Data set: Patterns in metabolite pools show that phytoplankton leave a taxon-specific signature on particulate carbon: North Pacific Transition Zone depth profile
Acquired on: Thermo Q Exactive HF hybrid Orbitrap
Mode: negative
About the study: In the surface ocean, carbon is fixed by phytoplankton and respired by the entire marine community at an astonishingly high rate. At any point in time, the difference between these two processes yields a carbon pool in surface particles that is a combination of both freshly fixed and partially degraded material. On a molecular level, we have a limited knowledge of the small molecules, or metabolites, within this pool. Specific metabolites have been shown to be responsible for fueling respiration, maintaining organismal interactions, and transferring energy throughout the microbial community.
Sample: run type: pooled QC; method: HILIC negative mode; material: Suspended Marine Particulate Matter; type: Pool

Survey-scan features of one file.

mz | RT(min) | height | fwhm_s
107.024 | 9.56 | 1.3e5 | 12
128.034 | 9.56 | 8.4e4 | 30
217.030 | 9.57 | 1.7e5 | 14
129.055 | 9.57 | 1.0e5 | 26
95.979 | 9.57 | 9.8e4 | 30
100.960 | 9.57 | 6.7e4 | 7
215.033 | 9.59 | 4.6e5 | 14
138.875 | 9.59 | 2.0e5 | 12
120.056 | 9.59 | 1.8e5 | 28
99.019 | 9.59 | 7.1e4 | 10
118.903 | 9.59 | 6.9e4 | 6
171.139 | 9.60 | 1.2e5 | 21
227.560 | 9.62 | 1.6e5 | 12
136.877 | 9.62 | 1.5e5 | 23
117.018 | 9.62 | 8.6e4 | 6
157.908 | 9.63 | 3.0e5 | 24
136.891 | 9.63 | 2.4e5 | 42
132.056 | 9.66 | 5.4e5 | 11
155.910 | 9.66 | 3.5e5 | 25
171.067 | 9.66 | 2.4e5 | 6
172.841 | 9.66 | 2.1e5 | 8
118.040 | 9.66 | 1.9e5 | 16
175.062 | 9.66 | 9.2e4 | 12
174.839 | 9.68 | 3.0e5 | 10
176.836 | 9.68 | 1.4e5 | 13
72.992 | 9.68 | 1.0e5 | 25
166.834 | 9.68 | 4.9e4 | 11
74.961 | 9.69 | 8.9e4 | 29
102.988 | 9.69 | 6.6e4 | 12
159.067 | 9.71 | 1.2e5 | 22
91.039 | 9.72 | 7.2e4 | 11
61.004 | 9.74 | 1.5e5 | 21
210.932 | 9.74 | 1.2e5 | 19
96.920 | 9.74 | 8.9e4 | 14
116.934 | 9.75 | 4.1e5 | 63
244.083 | 9.77 | 2.6e5 | 12
61.027 | 9.77 | 1.7e5 | 17
288.909 | 9.77 | 6.5e4 | 11
120.954 | 9.77 | 6.5e4 | 42
208.934 | 9.78 | 2.7e5 | 15
162.842 | 9.80 | 2.2e5 | 4
164.839 | 9.80 | 2.2e5 | 6
60.957 | 9.80 | 1.7e5 | 18
286.912 | 9.80 | 1.0e5 | 21
94.924 | 9.81 | 4.6e5 | 12
227.564 | 9.81 | 1.2e5 | 25
159.905 | 9.81 | 8.0e4 | 23
165.019 | 9.83 | 1.1e5 | 32
232.925 | 9.83 | 9.2e4 | 23
119.034 | 9.83 | 7.3e4 | 10
417.181 | 9.83 | 7.2e4 | 18
93.960 | 9.83 | 6.6e4 | 35
60.870 | 9.84 | 3.7e5 | 6
138.859 | 9.84 | 1.7e5 | 24
103.998 | 9.84 | 1.0e5 | 25
150.067 | 9.84 | 7.9e4 | 18
107.043 | 9.86 | 1.1e5 | 23
175.062 | 9.86 | 7.5e4 | 7
81.045 | 9.86 | 6.2e4 | 15
82.029 | 9.87 | 9.8e4 | 16
68.013 | 9.87 | 9.2e4 | 15
306.014 | 9.87 | 6.0e4 | 8
111.019 | 9.87 | 5.2e4 | 10
169.098 | 9.89 | 1.1e5 | 29
304.016 | 9.89 | 8.2e4 | 18
250.050 | 9.89 | 6.3e4 | 21
173.046 | 9.89 | 6.1e4 | 5
74.024 | 9.89 | 5.8e4 | 16
148.863 | 9.89 | 5.4e4 | 5
115.076 | 9.90 | 1.9e5 | 26
61.036 | 9.92 | 1.7e5 | 13
92.959 | 9.95 | 3.7e5 | 47
341.978 | 9.95 | 6.1e4 | 12
138.920 | 9.95 | 4.5e4 | 9
94.956 | 9.97 | 1.6e5 | 52
180.044 | 9.97 | 1.2e5 | 11
96.921 | 9.97 | 8.3e4 | 10
71.013 | 9.97 | 6.3e4 | 7
121.051 | 9.98 | 9.8e4 | 11
82.040 | 9.98 | 8.9e4 | 15
60.974 | 9.98 | 7.5e4 | 12
189.078 | 9.98 | 4.5e4 | 7
147.067 | 10.00 | 8.1e4 | 9
118.040 | 10.00 | 7.0e4 | 6
90.009 | 10.00 | 4.4e4 | 8
149.045 | 10.01 | 1.7e5 | 11
210.942 | 10.01 | 8.4e4 | 7
96.920 | 10.01 | 7.3e4 | 7
61.027 | 10.03 | 1.3e5 | 18
256.237 | 10.03 | 5.6e4 | 7
61.027 | 10.04 | 1.1e5 | 11
192.806 | 10.04 | 8.3e4 | 21
137.940 | 10.04 | 7.5e4 | 16
216.935 | 10.06 | 5.4e4 | 7
97.215 | 10.06 | 4.0e4 | 13
212.940 | 10.07 | 1.7e5 | 14
257.940 | 10.07 | 5.3e4 | 5
196.074 | 10.07 | 4.8e4 | 9
143.034 | 10.09 | 5.0e4 | 37
60.983 | 10.10 | 3.5e5 | 10
61.017 | 10.10 | 3.1e5 | 6
154.993 | 10.10 | 1.7e5 | 9
214.937 | 10.10 | 1.4e5 | 25
129.091 | 10.10 | 6.4e4 | 16
96.951 | 10.10 | 5.9e4 | 42
163.027 | 10.10 | 4.4e4 | 18
108.019 | 10.10 | 3.9e4 | 8
159.905 | 10.10 | 3.8e4 | 10
156.990 | 10.12 | 7.0e4 | 10
204.986 | 10.12 | 5.1e4 | 5
127.050 | 10.13 | 2.5e5 | 23
118.903 | 10.13 | 1.1e5 | 36
96.921 | 10.13 | 1.1e5 | 16
97.972 | 10.15 | 4.6e5 | 66
61.036 | 10.15 | 7.2e4 | 21
147.029 | 10.15 | 4.5e4 | 8
91.039 | 10.15 | 3.4e4 | 12
98.973 | 10.16 | 3.6e5 | 62
126.903 | 10.16 | 1.8e5 | 59
107.024 | 10.16 | 8.9e4 | 40
118.040 | 10.16 | 7.8e4 | 27
137.035 | 10.16 | 4.5e4 | 28
187.061 | 10.16 | 4.3e4 | 10
96.723 | 10.16 | 3.9e4 | 5
218.053 | 10.16 | 3.4e4 | 8
170.996 | 10.18 | 2.0e5 | 26
82.971 | 10.18 | 1.5e5 | 75
170.913 | 10.18 | 3.1e4 | 18
194.804 | 10.19 | 1.7e5 | 56
92.024 | 10.19 | 1.4e5 | 5
196.801 | 10.19 | 1.3e5 | 50
82.029 | 10.19 | 7.8e4 | 7
159.067 | 10.19 | 6.7e4 | 11
110.035 | 10.19 | 6.0e4 | 17
86.024 | 10.19 | 4.9e4 | 10
95.024 | 10.19 | 4.9e4 | 5
97.040 | 10.19 | 3.6e4 | 12
161.046 | 10.19 | 3.5e4 | 7
144.869 | 10.21 | 1.6e5 | 22
105.045 | 10.21 | 6.2e4 | 13
96.987 | 10.21 | 5.6e4 | 52
151.039 | 10.21 | 5.0e4 | 12
120.900 | 10.21 | 4.0e4 | 13
173.046 | 10.21 | 4.0e4 | 25
212.948 | 10.23 | 1.2e5 | 14
61.017 | 10.23 | 1.1e5 | 5
248.925 | 10.23 | 6.4e4 | 15
116.928 | 10.23 | 4.3e4 | 6
187.097 | 10.24 | 1.0e5 | 8
214.945 | 10.24 | 6.4e4 | 10
79.956 | 10.24 | 5.5e4 | 15
250.922 | 10.24 | 5.2e4 | 11
156.001 | 10.27 | 5.3e4 | 12
60.870 | 10.29 | 1.3e5 | 9
100.970 | 10.30 | 1.5e5 | 53
162.893 | 10.30 | 4.2e4 | 22
304.016 | 10.30 | 4.1e4 | 10
168.916 | 10.30 | 3.6e4 | 8
111.019 | 10.30 | 3.2e4 | 18
181.071 | 10.32 | 6.4e4 | 29
341.978 | 10.32 | 4.1e4 | 19
250.050 | 10.33 | 7.8e4 | 30
150.055 | 10.33 | 7.4e4 | 6
163.062 | 10.33 | 7.0e4 | 22
65.997 | 10.33 | 6.6e4 | 9
280.060 | 10.33 | 6.2e4 | 10
172.028 | 10.33 | 4.2e4 | 14
61.010 | 10.33 | 3.9e4 | 9
200.093 | 10.33 | 3.8e4 | 12
108.901 | 10.33 | 3.6e4 | 8
182.013 | 10.33 | 3.5e4 | 14
82.040 | 10.33 | 3.2e4 | 9
217.048 | 10.35 | 3.9e5 | 32
219.046 | 10.35 | 1.3e5 | 33
93.008 | 10.35 | 6.5e4 | 22
95.985 | 10.35 | 3.8e4 | 42
152.002 | 10.35 | 3.4e4 | 24
136.880 | 10.35 | 3.3e4 | 30
94.924 | 10.36 | 5.1e5 | 35
133.051 | 10.36 | 9.5e4 | 5
171.067 | 10.36 | 8.4e4 | 10
105.045 | 10.36 | 5.9e4 | 14
417.181 | 10.36 | 4.8e4 | 20
144.056 | 10.36 | 4.0e4 | 18
168.033 | 10.36 | 3.1e4 | 10
184.062 | 10.36 | 2.9e4 | 7
99.969 | 10.38 | 1.9e5 | 64
97.215 | 10.38 | 5.0e4 | 29
90.009 | 10.38 | 4.6e4 | 8
162.067 | 10.38 | 2.9e4 | 10
119.024 | 10.38 | 2.7e4 | 7
160.911 | 10.38 | 2.2e4 | 12
80.974 | 10.39 | 3.1e5 | 64
128.900 | 10.39 | 1.2e5 | 49
97.975 | 10.39 | 2.9e4 | 5
244.986 | 10.39 | 2.6e4 | 8
177.078 | 10.39 | 2.1e4 | 6
198.078 | 10.41 | 3.1e4 | 16
145.051 | 10.42 | 1.7e5 | 20
112.998 | 10.42 | 9.0e4 | 39
114.925 | 10.42 | 4.8e4 | 20
233.155 | 10.42 | 3.7e4 | 24
132.954 | 10.42 | 2.6e4 | 5
175.062 | 10.44 | 4.7e4 | 18
60.957 | 10.44 | 4.5e4 | 16
116.024 | 10.44 | 4.3e4 | 16
97.039 | 10.44 | 2.7e4 | 21
96.723 | 10.46 | 4.8e4 | 24
94.994 | 10.46 | 3.0e4 | 9
114.935 | 10.47 | 5.1e5 | 28
147.029 | 10.47 | 3.2e4 | 6
216.099 | 10.47 | 2.2e4 | 4
123.019 | 10.47 | 2.0e4 | 6
113.923 | 10.49 | 1.0e5 | 46
168.043 | 10.49 | 6.5e4 | 9
199.805 | 10.49 | 3.5e4 | 18
108.901 | 10.49 | 2.9e4 | 28
97.019 | 10.50 | 3.1e4 | 10
116.917 | 10.50 | 2.5e4 | 16
60.983 | 10.52 | 1.3e5 | 11
61.004 | 10.52 | 2.6e4 | 9
68.013 | 10.53 | 5.5e4 | 9
198.799 | 10.55 | 2.9e4 | 16
143.045 | 10.56 | 5.9e4 | 12
179.022 | 10.56 | 3.7e4 | 9
257.940 | 10.56 | 3.4e4 | 14
319.242 | 10.56 | 3.2e4 | 30
81.045 | 10.58 | 3.0e4 | 14
215.056 | 10.58 | 1.8e4 | 6
111.926 | 10.61 | 1.5e5 | 51
120.900 | 10.61 | 3.8e4 | 33
116.928 | 10.61 | 3.7e4 | 27
291.210 | 10.61 | 2.9e4 | 23
160.896 | 10.61 | 2.8e4 | 16
60.980 | 10.61 | 2.4e4 | 7
187.061 | 10.63 | 2.8e5 | 9
114.919 | 10.63 | 2.1e5 | 54
223.038 | 10.63 | 3.3e4 | 7
210.090 | 10.63 | 2.6e4 | 6
61.998 | 10.63 | 2.2e4 | 6
99.008 | 10.64 | 5.0e4 | 14
327.121 | 10.64 | 4.6e4 | 7
155.011 | 10.64 | 4.4e4 | 8
151.039 | 10.64 | 3.0e4 | 21
147.029 | 10.64 | 2.1e4 | 6
140.001 | 10.66 | 1.7e4 | 5
68.013 | 10.67 | 3.7e4 | 4
163.062 | 10.67 | 3.4e4 | 5
131.998 | 10.67 | 2.5e4 | 12
111.019 | 10.67 | 1.9e4 | 9
128.932 | 10.69 | 3.9e4 | 50
200.931 | 10.69 | 3.6e4 | 20
136.051 | 10.69 | 2.9e4 | 6
185.045 | 10.69 | 2.9e4 | 9
95.024 | 10.69 | 2.4e4 | 7
127.896 | 10.70 | 9.7e4 | 20
112.985 | 10.72 | 2.3e5 | 56
221.022 | 10.72 | 4.7e4 | 20
649.500 | 10.72 | 2.3e4 | 5
215.033 | 10.73 | 8.5e4 | 15
217.030 | 10.73 | 3.2e4 | 9
110.024 | 10.73 | 2.0e4 | 13
60.957 | 10.73 | 2.0e4 | 13
171.067 | 10.75 | 4.4e4 | 11
120.056 | 10.75 | 3.3e4 | 7
129.055 | 10.75 | 2.5e4 | 14
144.991 | 10.75 | 2.4e4 | 21
167.013 | 10.77 | 1.5e5 | 16
257.940 | 10.78 | 3.0e4 | 13
105.018 | 10.78 | 2.8e4 | 7
164.038 | 10.78 | 2.6e4 | 9
97.019 | 10.78 | 2.1e4 | 6
90.009 | 10.78 | 1.7e4 | 9
158.911 | 10.78 | 1.7e4 | 10
133.051 | 10.80 | 1.7e4 | 6
707.496 | 10.80 | 1.4e4 | 6
160.027 | 10.81 | 2.1e4 | 5
125.899 | 10.83 | 2.7e5 | 20
288.104 | 10.83 | 2.8e4 | 5
99.925 | 10.83 | 2.7e4 | 12
68.995 | 10.83 | 2.2e4 | 14
542.495 | 10.84 | 1.2e5 | 20
286.107 | 10.84 | 7.0e4 | 8
236.114 | 10.84 | 5.0e4 | 6
729.006 | 10.84 | 4.2e4 | 26
229.956 | 10.84 | 4.1e4 | 23
512.000 | 10.84 | 2.9e4 | 25
701.505 | 10.84 | 2.9e4 | 9
246.983 | 10.86 | 5.0e5 | 33
596.497 | 10.86 | 2.4e5 | 7
466.984 | 10.86 | 2.0e5 | 31
176.952 | 10.86 | 1.2e5 | 28
458.997 | 10.86 | 1.0e5 | 31
468.981 | 10.86 | 6.2e4 | 19
572.991 | 10.86 | 6.2e4 | 7
249.057 | 10.86 | 6.1e4 | 9
757.505 | 10.86 | 5.9e4 | 13
756.505 | 10.86 | 5.5e4 | 9
677.999 | 10.86 | 5.5e4 | 7
755.508 | 10.86 | 5.3e4 | 9
702.504 | 10.86 | 5.1e4 | 11
649.501 | 10.86 | 4.9e4 | 6
233.950 | 10.86 | 4.7e4 | 30
567.000 | 10.86 | 4.3e4 | 12
759.501 | 10.86 | 4.1e4 | 25
327.121 | 10.86 | 3.5e4 | 6
198.970 | 10.86 | 2.3e4 | 23
490.989 | 10.86 | 2.0e4 | 16
250.977 | 10.87 | 5.4e5 | 31
299.986 | 10.87 | 3.6e5 | 31
199.970 | 10.87 | 3.5e5 | 28
252.974 | 10.87 | 1.9e5 | 31
595.499 | 10.87 | 1.8e5 | 6
624.996 | 10.87 | 1.7e5 | 6
598.494 | 10.87 | 1.7e5 | 6
622.000 | 10.87 | 1.6e5 | 12
621.002 | 10.87 | 8.7e4 | 6
571.992 | 10.87 | 8.0e4 | 16
307.974 | 10.87 | 7.9e4 | 25
593.502 | 10.87 | 7.2e4 | 5
412.983 | 10.87 | 6.3e4 | 16
132.953 | 10.87 | 6.0e4 | 8
600.492 | 10.87 | 5.9e4 | 6
211.082 | 10.87 | 5.3e4 | 8
540.498 | 10.87 | 4.9e4 | 15
196.973 | 10.87 | 4.5e4 | 22
651.498 | 10.87 | 4.1e4 | 6
705.499 | 10.87 | 4.1e4 | 18
839.670 | 10.87 | 3.4e4 | 12
769.333 | 10.87 | 3.3e4 | 12
464.987 | 10.89 | 5.0e5 | 30
409.987 | 10.89 | 4.3e5 | 21
327.486 | 10.89 | 4.1e5 | 21
357.982 | 10.89 | 3.5e5 | 21
358.981 | 10.89 | 2.7e5 | 23
836.011 | 10.89 | 2.7e5 | 15
382.487 | 10.89 | 2.7e5 | 21
436.489 | 10.89 | 2.4e5 | 20
597.496 | 10.89 | 2.2e5 | 11
491.489 | 10.89 | 2.0e5 | 21
302.982 | 10.89 | 1.6e5 | 23
569.996 | 10.89 | 1.5e5 | 8
839.339 | 10.89 | 1.4e5 | 15
492.488 | 10.89 | 1.3e5 | 15
514.995 | 10.89 | 1.2e5 | 16
835.345 | 10.89 | 1.2e5 | 14
438.486 | 10.89 | 1.1e5 | 20
519.988 | 10.89 | 1.1e5 | 23
594.500 | 10.89 | 1.1e5 | 11
544.493 | 10.89 | 1.1e5 | 20
785.671 | 10.89 | 9.5e4 | 10
459.995 | 10.89 | 9.4e4 | 11
678.998 | 10.89 | 8.5e4 | 15
784.006 | 10.89 | 8.0e4 | 17
541.497 | 10.89 | 7.8e4 | 21
782.342 | 10.89 | 7.5e4 | 14
333.478 | 10.89 | 7.2e4 | 21
493.486 | 10.89 | 6.9e4 | 16
180.946 | 10.89 | 6.7e4 | 34
786.004 | 10.89 | 6.4e4 | 16
277.478 | 10.89 | 6.0e4 | 14
691.340 | 10.89 | 4.8e4 | 12
356.484 | 10.89 | 4.4e4 | 14
620.003 | 10.89 | 4.1e4 | 17
624.662 | 10.89 | 4.1e4 | 7
648.503 | 10.89 | 3.8e4 | 14
624.496 | 10.89 | 3.3e4 | 4
462.491 | 10.89 | 2.9e4 | 15
247.981 | 10.89 | 2.8e4 | 17
244.986 | 10.89 | 1.9e4 | 19
460.993 | 10.90 | 4.0e5 | 30
331.481 | 10.90 | 4.0e5 | 21
463.989 | 10.90 | 3.4e5 | 16
461.992 | 10.90 | 3.1e5 | 18
407.990 | 10.90 | 3.1e5 | 30
489.492 | 10.90 | 3.1e5 | 17
383.485 | 10.90 | 2.6e5 | 21
353.988 | 10.90 | 2.5e5 | 17
332.479 | 10.90 | 2.0e5 | 21
130.956 | 10.90 | 1.6e5 | 8
692.671 | 10.90 | 1.5e5 | 9
513.997 | 10.90 | 1.4e5 | 24
208.935 | 10.90 | 1.4e5 | 6
352.990 | 10.90 | 1.3e5 | 27
487.495 | 10.90 | 1.2e5 | 18
658.668 | 10.90 | 1.1e5 | 10
658.002 | 10.90 | 9.5e4 | 14
661.330 | 10.90 | 9.5e4 | 8
482.655 | 10.90 | 8.9e4 | 8
496.329 | 10.90 | 8.9e4 | 10
359.979 | 10.90 | 7.5e4 | 16
380.490 | 10.90 | 7.2e4 | 21
802.672 | 10.90 | 7.1e4 | 17
588.661 | 10.90 | 7.0e4 | 9
804.005 | 10.90 | 6.1e4 | 12
728.008 | 10.90 | 6.1e4 | 7
661.995 | 10.90 | 5.2e4 | 11
549.998 | 10.90 | 5.0e4 | 11
232.925 | 10.90 | 4.9e4 | 5
210.932 | 10.90 | 4.3e4 | 7
